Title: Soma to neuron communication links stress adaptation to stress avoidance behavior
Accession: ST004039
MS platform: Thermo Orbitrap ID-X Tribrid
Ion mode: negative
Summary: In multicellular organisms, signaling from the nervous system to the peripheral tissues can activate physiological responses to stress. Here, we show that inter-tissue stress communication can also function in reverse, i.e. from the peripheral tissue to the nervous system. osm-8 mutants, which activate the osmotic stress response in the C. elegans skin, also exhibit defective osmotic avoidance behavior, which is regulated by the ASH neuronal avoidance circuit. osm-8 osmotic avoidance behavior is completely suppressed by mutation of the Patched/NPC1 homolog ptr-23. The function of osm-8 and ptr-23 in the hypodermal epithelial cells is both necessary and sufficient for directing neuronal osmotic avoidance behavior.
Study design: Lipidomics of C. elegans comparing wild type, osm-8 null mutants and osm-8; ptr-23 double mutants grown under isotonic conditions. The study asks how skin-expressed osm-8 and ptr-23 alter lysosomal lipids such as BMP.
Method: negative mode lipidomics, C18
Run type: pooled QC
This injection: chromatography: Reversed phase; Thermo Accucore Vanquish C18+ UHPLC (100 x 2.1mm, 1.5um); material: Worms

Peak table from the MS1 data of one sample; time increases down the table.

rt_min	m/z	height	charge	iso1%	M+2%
14.46	761.5349	8.1e4	-	-	-
14.46	682.5044	6.0e4	-	-	-
14.46	416.2003	5.1e4	-	-	-
14.49	798.5644	8.5e4	-	-	-
14.49	330.1638	5.7e4	-	-	-
14.49	337.2361	5.2e4	-	-	-
14.49	357.2642	4.5e4	-	-	-
14.51	738.5435	2.5e5	1	47	-
14.51	908.6376	6.7e4	-	-	-
14.51	462.2423	5.7e4	-	-	-
14.51	474.2860	5.4e4	-	-	-
14.54	824.5413	4.1e5	1	50	-
14.54	754.5379	2.2e5	1	56	-
14.54	1486.0836	2.0e5	1	91	-
14.54	418.2160	8.8e4	-	-	-
14.54	794.5310	5.8e4	-	-	-
14.54	257.2120	5.0e4	-	-	-
14.54	513.3064	4.4e4	-	-	-
14.56	727.5473	2.3e5	-	-	-
14.56	762.5429	2.0e5	1	44	-
14.56	812.5790	9.0e4	-	-	-
14.56	329.1967	8.1e4	-	-	-
14.56	311.1135	6.3e4	-	-	-
14.56	274.1012	5.4e4	-	-	-
14.56	420.2316	5.2e4	-	-	-
14.56	509.2600	4.5e4	-	-	-
14.59	848.6452	1.8e5	1	44	-
14.59	1474.0851	1.8e5	1	90	-
14.59	674.5122	1.7e5	-	-	-
14.59	465.2338	6.8e4	-	-	-
14.59	649.5047	6.1e4	-	-	-
14.59	551.2707	6.1e4	-	-	-
14.59	589.3225	5.8e4	-	-	-
14.59	446.2472	4.7e4	-	-	-
14.59	563.3070	4.5e4	-	-	-
14.61	812.5415	3.9e5	1	54	-
14.61	685.5982	3.8e5	1	54	-
14.61	1462.0849	2.8e5	1	96	-
14.61	623.4889	1.4e5	-	-	-
14.61	842.6271	1.3e5	-	-	-
14.61	413.2177	1.1e5	-	-	-
14.61	760.5494	1.1e5	-	-	-
14.61	868.5673	9.7e4	-	-	-
14.61	947.6671	8.0e4	-	-	-
14.61	429.2854	7.2e4	-	-	-
14.61	485.2389	6.8e4	-	-	-
14.61	573.2913	6.7e4	-	-	-
14.61	289.0927	5.9e4	-	-	-
14.61	346.1585	5.6e4	-	-	-
14.61	270.2153	4.6e4	-	-	-
14.61	483.3323	4.6e4	-	-	-
14.61	411.2382	4.6e4	-	-	-
14.61	430.2160	4.4e4	-	-	-
14.64	884.6367	9.7e4	-	-	-
14.64	413.2542	8.1e4	-	-	-
14.64	448.2265	5.7e4	-	-	-
14.64	257.2395	5.6e4	-	-	-
14.64	402.2211	4.4e4	-	-	-
14.64	455.3011	4.4e4	-	-	-
14.64	382.3404	4.3e4	-	-	-
14.66	830.6269	1.4e5	-	-	-
14.66	772.5851	1.4e5	-	-	-
14.66	816.5748	8.5e4	-	-	-
14.66	834.6410	5.9e4	-	-	-
14.66	434.2109	5.9e4	-	-	-
14.66	459.2959	5.9e4	-	-	-
14.66	427.2697	5.8e4	-	-	-
14.66	397.2955	5.7e4	-	-	-
14.69	832.5481	1.0e5	-	-	-
14.69	545.3326	6.8e4	-	-	-
14.69	411.2020	6.0e4	-	-	-
14.69	427.3424	4.6e4	-	-	-
14.69	587.3068	4.5e4	-	-	-
14.71	347.2071	7.1e4	-	-	-
14.71	801.5277	4.8e4	-	-	-
14.74	844.6058	2.0e5	1	65	-
14.74	637.5042	1.6e5	-	-	-
14.74	731.5689	1.5e5	-	-	-
14.74	858.6761	1.2e5	-	-	-
14.74	861.5963	1.2e5	1	60	-
14.74	858.6650	1.1e5	-	-	-
14.74	785.5880	5.7e4	-	-	-
14.74	399.3112	5.2e4	-	-	-
14.74	471.2959	4.7e4	-	-	-
14.74	577.3226	4.7e4	-	-	-
14.76	780.5537	2.8e5	1	52	-
14.76	920.6364	5.0e4	-	-	-
14.76	270.2517	4.5e4	-	-	-
14.79	834.5778	5.6e4	1	83	-
14.79	485.3115	5.2e4	-	-	-
14.79	469.2438	4.8e4	-	-	-
14.79	416.2367	4.6e4	-	-	-
14.82	667.5511	8.7e4	-	-	-
14.82	896.6367	6.3e4	-	-	-
14.84	688.5271	3.7e5	1	40	-
14.84	740.5597	2.4e5	1	48	-
14.84	642.5674	1.1e5	-	-	-
14.84	289.9925	7.4e4	-	-	-
14.84	314.0098	5.7e4	-	-	-
14.84	474.2858	5.2e4	-	-	-
